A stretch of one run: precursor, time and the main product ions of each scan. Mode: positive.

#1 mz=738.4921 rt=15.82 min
m/z: 609.4061, 483.2430, 184.0181, 169.0080, 124.9521, 291.1830, 721.4451, 247.1510, 121.0350, 257.0450, 165.0240, 209.1920, 301.0980, 85.0860, 71.0981, 89.0410, 133.0420, 87.0790, 213.2621, 211.1500
Relative: 100, 40, 32, 22, 17, 17, 17, 15, 12, 9, 9, 8, 8, 6, 6, 6, 5, 4, 4, 4

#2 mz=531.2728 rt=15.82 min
m/z: 119.1180, 184.0880, 185.0650, 186.0901, 133.1030
Relative: 100, 67, 30, 22, 15

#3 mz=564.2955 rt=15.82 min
m/z: 119.0581, 133.1310, 89.0620, 183.9080, 104.0880, 102.1110, 279.0621, 546.3690, 201.9230, 413.2090, 151.1980, 510.2680, 97.0520, 129.0970, 87.9600, 285.2020, 122.9770, 210.0910, 528.4691, 504.3400, 110.9710, 169.0740
Relative: 100, 52, 24, 21, 20, 14, 13, 10, 10, 9, 8, 8, 8, 7, 7, 7, 6, 6, 6, 6, 6, 5

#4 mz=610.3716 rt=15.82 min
m/z: 184.0110, 185.0220, 356.1001, 551.3700, 355.0370, 321.8980, 267.9271, 492.5301, 86.1011, 293.9741, 104.1380, 146.8751, 593.2161, 492.1720
Relative: 100, 21, 18, 13, 10, 10, 8, 6, 5, 5, 4, 4, 4, 3

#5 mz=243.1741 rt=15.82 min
m/z: 102.0720, 225.1770, 145.1241, 54.9050, 159.1380, 113.0091, 187.1250, 81.0520, 123.0840, 95.0500, 201.0751, 105.0640, 141.0010, 143.1380, 168.9680, 172.9290, 183.0020, 131.0150, 202.1650, 84.9990, 68.9930, 107.1100
Relative: 100, 69, 61, 55, 42, 41, 38, 34, 34, 33, 27, 26, 26, 25, 25, 24, 23, 23, 22, 22, 21, 20

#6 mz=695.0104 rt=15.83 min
m/z: 200.1960, 154.0811, 552.8591, 182.1380, 468.8260, 511.1890, 426.8871, 384.7801, 525.8641, 585.0521, 634.9661, 441.7881, 483.8410, 660.2530, 184.0180, 356.8881, 635.3250, 400.9181, 510.7310, 133.0220, 69.0710, 493.4191
Relative: 100, 63, 50, 40, 26, 14, 13, 13, 13, 12, 11, 11, 10, 9, 9, 8, 7, 7, 7, 7, 6, 6

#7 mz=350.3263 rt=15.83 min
m/z: 161.1450, 350.3270, 57.0081, 71.0301, 151.0491, 88.9980, 85.1120, 171.1420, 133.0450, 294.1010, 81.0011, 99.1030, 304.3351, 333.3051, 105.0320, 119.0601, 123.1600, 252.0171, 143.0350, 206.0940, 332.2030, 107.0510
Relative: 100, 98, 95, 75, 44, 43, 42, 42, 37, 23, 18, 16, 14, 14, 12, 12, 12, 10, 10, 9, 9, 8

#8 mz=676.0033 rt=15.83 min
m/z: 551.9730, 184.0511, 467.8320, 509.8441, 383.7160, 425.6690, 398.8460, 524.7711, 185.0270, 525.1090, 426.1501, 370.9341, 482.8891, 583.7751, 429.0820, 129.9311, 441.1731, 129.1140, 201.0810, 313.9991, 401.3031, 399.6770
Relative: 100, 97, 58, 57, 54, 40, 35, 30, 24, 21, 19, 16, 16, 16, 14, 14, 13, 12, 12, 11, 11, 11

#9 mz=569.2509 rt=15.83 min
m/z: 184.1030, 89.0510, 133.0390, 104.1161, 371.2451, 177.1230, 71.0581, 85.0151, 553.3571, 552.3940, 221.1250, 511.3340, 315.2010, 87.0910, 72.9590, 117.0870, 239.1470, 95.0100, 113.0790, 131.0180, 283.0380, 135.0901
Relative: 100, 99, 87, 80, 36, 33, 33, 22, 13, 13, 9, 9, 7, 7, 6, 6, 5, 5, 4, 4, 4, 4

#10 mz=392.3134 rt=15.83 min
m/z: 392.3120, 148.9420, 150.0070, 80.9850, 221.2080, 56.9330, 276.1450, 374.2930, 71.0210, 250.1020, 164.0591, 102.1211, 98.9871, 94.0331, 123.1020, 285.2730, 192.1600, 136.0100, 194.9711, 143.0890, 166.9230, 88.9591
Relative: 100, 88, 51, 36, 24, 24, 23, 20, 15, 10, 10, 10, 10, 9, 9, 8, 7, 6, 6, 6, 6, 5

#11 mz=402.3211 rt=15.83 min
m/z: 99.0161, 225.0710, 238.9830, 295.1121, 221.0401, 127.1001, 313.0470, 298.9720, 149.0660, 166.9671, 227.0511, 72.9611, 91.0051
Relative: 100, 55, 37, 36, 32, 28, 17, 15, 11, 11, 8, 6, 5

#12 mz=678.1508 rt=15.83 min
m/z: 200.1201, 154.1040, 182.0981, 98.1031, 156.0990, 69.0130, 84.0861, 174.1281, 112.1131, 137.0981
Relative: 100, 91, 58, 12, 11, 9, 7, 7, 6, 6

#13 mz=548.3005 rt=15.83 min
m/z: 119.1131, 133.0950, 263.0920, 531.3201, 397.2451, 184.0460
Relative: 100, 17, 14, 6, 4, 3

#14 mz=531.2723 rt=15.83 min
m/z: 119.1301, 120.0820, 133.0990, 184.1001, 186.0430, 185.0851, 134.0771, 391.3030
Relative: 100, 38, 15, 12, 9, 8, 6, 4

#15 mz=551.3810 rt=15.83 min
m/z: 491.3360, 239.0100, 146.8900, 221.1010, 119.0581, 345.3690, 225.0551, 507.3290, 299.0461, 369.1841, 120.1350, 295.0800, 86.1161, 149.0370, 167.0441, 133.0750, 489.2810, 184.0771, 227.0360, 355.0490, 121.0810, 533.3900
Relative: 100, 60, 46, 39, 38, 36, 30, 21, 21, 20, 19, 19, 16, 12, 9, 6, 6, 6, 5, 5, 5, 4

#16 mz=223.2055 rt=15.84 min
m/z: 149.0441, 125.1480, 83.0200, 68.9950, 93.0981, 55.0121, 72.9560, 91.0520, 56.9520, 111.1520, 97.0670, 95.1251, 107.0860, 208.9770, 121.1000, 80.9631, 66.9650, 177.0320, 109.0580, 135.0810, 153.0710, 75.0381
Relative: 100, 31, 26, 23, 18, 18, 16, 15, 15, 15, 12, 11, 11, 9, 9, 8, 8, 8, 8, 7, 7, 6

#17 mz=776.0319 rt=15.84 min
m/z: 510.9590, 578.8920, 468.8990, 542.8561, 426.7160, 715.8970, 384.7410, 356.7050, 605.9120, 591.9720, 483.8280, 716.2580, 564.8190, 606.2510, 514.9400, 495.7650, 514.6110, 509.8580, 527.0150, 553.0620, 515.7881, 592.4880
Relative: 100, 57, 46, 44, 42, 42, 42, 38, 37, 36, 32, 27, 24, 21, 18, 15, 15, 14, 14, 14, 14, 14

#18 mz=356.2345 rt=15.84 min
m/z: 177.0880, 180.0470, 285.9661, 73.0430, 192.1020, 164.0491, 90.9931, 285.0580, 341.2440, 300.1281, 91.9790, 164.9850, 57.0350, 74.0900, 149.1740, 124.0480, 193.0641, 137.1090, 123.0931, 161.0810, 297.1600, 269.9210
Relative: 100, 88, 79, 73, 66, 58, 56, 55, 45, 44, 33, 31, 30, 27, 23, 22, 22, 20, 16, 16, 15, 14

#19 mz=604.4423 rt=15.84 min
m/z: 74.0571, 119.1251, 133.0870, 89.1030, 267.9990, 305.2380, 261.1790, 263.0731, 531.3730, 164.9921, 321.9470
Relative: 100, 19, 15, 10, 7, 7, 5, 4, 3, 3, 3

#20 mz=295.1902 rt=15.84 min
m/z: 225.0500, 91.1060, 72.9920, 226.9841, 57.0080, 221.0780, 81.0890, 95.1041, 83.0861, 109.0890, 123.0830, 277.2120, 137.1290, 97.1070, 68.9850, 228.9490, 85.0220
Relative: 100, 24, 20, 17, 14, 7, 6, 5, 5, 5, 5, 5, 4, 4, 4, 4, 4

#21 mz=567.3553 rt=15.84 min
m/z: 508.3191, 162.9250, 86.0620, 104.0430, 485.1370, 507.2141, 105.0780, 549.3510, 202.1090, 507.5770, 511.1660, 71.0550, 147.0650, 531.3781
Relative: 100, 35, 17, 12, 8, 7, 5, 4, 4, 4, 3, 3, 3, 3

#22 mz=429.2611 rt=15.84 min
m/z: 359.0010, 204.0811, 133.0950, 203.1001, 301.2040, 271.1151, 205.0531, 99.0410, 272.2130, 121.1251, 149.0190, 91.0270, 165.0291, 140.0621, 71.0161, 85.0500, 186.0990, 188.9030, 89.0481, 166.9961, 121.9861, 139.1281
Relative: 100, 50, 46, 42, 35, 27, 25, 24, 23, 22, 21, 20, 16, 16, 15, 15, 14, 14, 14, 13, 13, 12

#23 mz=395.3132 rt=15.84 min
m/z: 362.1490, 195.1290, 186.0820, 56.9681, 89.0540, 335.3750, 85.0990, 196.1181, 133.0721, 71.0470, 377.2480, 378.3050, 95.0010, 339.0980, 134.0820, 199.0670, 123.1180, 120.9641, 69.0320, 111.0940, 90.1220
Relative: 100, 14, 14, 13, 12, 11, 9, 9, 8, 8, 8, 7, 6, 5, 4, 4, 4, 4, 4, 3, 3

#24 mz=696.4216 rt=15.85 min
m/z: 513.4561, 637.4590, 86.0690, 184.0260, 200.2090, 146.9951, 201.0711, 183.0271, 155.1580, 153.9920
Relative: 100, 23, 9, 8, 5, 4, 4, 3, 3, 3

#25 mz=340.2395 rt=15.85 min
m/z: 99.0240, 73.0130, 91.0381, 285.1680, 177.1010, 178.0940, 165.1181, 54.9421, 164.0450, 149.0450, 325.0000, 57.0260, 323.2100, 81.0871, 161.0520, 161.9980, 95.0740, 150.0140, 68.9790, 83.0950, 109.0700, 121.0141
Relative: 100, 35, 34, 33, 28, 27, 24, 20, 20, 15, 14, 13, 10, 10, 9, 9, 9, 9, 8, 7, 6, 6

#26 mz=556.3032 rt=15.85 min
m/z: 89.0741, 133.0470, 415.3070, 177.0630, 371.2621, 497.2831, 71.0841, 104.0960, 539.3840, 485.3820, 503.3630, 85.0611, 221.1630, 131.1691, 117.0971, 97.0960, 94.9720, 102.0680, 86.0491, 257.2141, 356.1890, 87.0941
Relative: 100, 90, 49, 34, 32, 23, 14, 11, 10, 10, 9, 8, 7, 6, 6, 6, 5, 5, 5, 5, 5, 5

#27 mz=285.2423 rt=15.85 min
m/z: 56.9720, 243.0420, 267.0891, 97.0540, 99.0370, 142.0150, 145.0650, 109.1451, 170.9561, 225.1940, 81.0190, 121.1640, 144.0750, 147.0641, 143.0350, 268.8781, 133.1630, 88.1031, 187.0390, 160.9841, 71.0030, 154.9600
Relative: 100, 66, 66, 64, 64, 64, 61, 59, 56, 56, 56, 54, 54, 53, 51, 49, 47, 46, 43, 41, 39, 39

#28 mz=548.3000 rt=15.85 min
m/z: 119.0471, 120.1011, 74.0670, 133.0941, 263.1161, 264.1581, 532.2800, 134.0430, 364.1790, 363.1771, 398.2161, 420.2510
Relative: 100, 39, 17, 17, 11, 8, 8, 6, 6, 5, 4, 3

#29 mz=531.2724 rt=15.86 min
m/z: 120.0871, 133.0150, 121.0820, 184.1480, 186.1250, 134.0670, 58.9940, 239.0831, 221.1490, 185.0350, 225.1001, 237.1880, 187.1610, 299.1111, 392.3080, 515.3881, 135.0280, 436.3190, 476.1900, 167.0470, 148.9510
Relative: 100, 28, 18, 17, 13, 13, 12, 12, 10, 9, 8, 7, 6, 6, 6, 5, 5, 4, 4, 3, 3

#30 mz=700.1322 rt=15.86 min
m/z: 519.3591, 226.1400, 551.1490, 239.1120, 227.0350, 301.0770, 224.9551, 220.9791, 152.9901, 166.9310, 241.0640, 299.0791, 149.0121, 355.9881, 295.0131, 183.9400, 518.5151, 227.9660, 87.0431, 401.7350, 371.0770, 463.8251
Relative: 100, 91, 77, 71, 70, 63, 62, 42, 39, 36, 34, 32, 31, 28, 26, 25, 24, 24, 24, 21, 20, 19

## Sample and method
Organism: Homo sapiens
MS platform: Orbitrap Eclipse
Material: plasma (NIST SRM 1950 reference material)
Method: MS/MS in quadrupole linear ion trap
Data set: Maximizing MS/MS Acquisition for Lipidomics Using Capillary Separation and Orbitrap Tribrid Mass Spectrometer
Tags: lipidomics, nanoLC, tribrid instrument
